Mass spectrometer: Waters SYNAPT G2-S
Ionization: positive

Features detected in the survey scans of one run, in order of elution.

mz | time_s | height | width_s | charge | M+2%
319.230 | 689 | 2.5e2 | 10 | - | -
297.245 | 689 | 2.1e2 | 8 | - | -
167.982 | 689 | 1.7e2 | 7 | - | -
239.199 | 689 | 1.0e2 | 6 | - | -
295.192 | 690 | 3.2e2 | 9 | - | -
427.290 | 690 | 2.8e2 | 19 | - | -
177.110 | 690 | 2.3e2 | 18 | - | -
449.166 | 690 | 1.8e2 | 7 | - | -
785.314 | 690 | 1.5e2 | 7 | - | -
577.153 | 691 | 3.4e2 | 4 | - | -
279.232 | 691 | 2.1e2 | 22 | - | -
481.232 | 691 | 2.1e2 | 6 | - | -
457.285 | 691 | 1.4e2 | 6 | - | -
365.212 | 692 | 3.5e2 | 14 | - | -
440.370 | 692 | 3.4e2 | 14 | - | -
173.077 | 692 | 3.1e2 | 40 | - | -
215.887 | 692 | 2.2e2 | 58 | - | -
137.003 | 692 | 1.9e2 | 15 | - | -
217.190 | 692 | 1.8e2 | 6 | - | -
521.196 | 692 | 1.6e2 | 8 | - | -
132.051 | 692 | 1.4e2 | 12 | - | -
309.184 | 693 | 4.2e2 | 7 | - | -
358.373 | 693 | 4.0e2 | 4 | - | -
312.331 | 693 | 3.7e2 | 13 | - | -
289.218 | 693 | 2.7e2 | 21 | - | -
253.217 | 693 | 2.6e2 | 30 | - | -
321.208 | 693 | 1.8e2 | 8 | - | -
359.172 | 693 | 1.5e2 | 11 | - | -
137.077 | 694 | 3.2e2 | 18 | - | -
251.091 | 694 | 3.2e2 | 24 | - | -
345.187 | 694 | 2.6e2 | 9 | - | -
465.250 | 694 | 2.5e2 | 14 | - | -
123.086 | 694 | 2.4e2 | 7 | - | -
78.992 | 694 | 2.4e2 | 26 | - | -
241.067 | 694 | 2.3e2 | 27 | - | -
219.208 | 694 | 2.1e2 | 7 | - | -
119.079 | 694 | 2.1e2 | 13 | - | -
140.980 | 694 | 1.8e2 | 8 | - | -
243.883 | 696 | 4.6e2 | 63 | - | -
125.101 | 696 | 4.3e2 | 5 | - | -
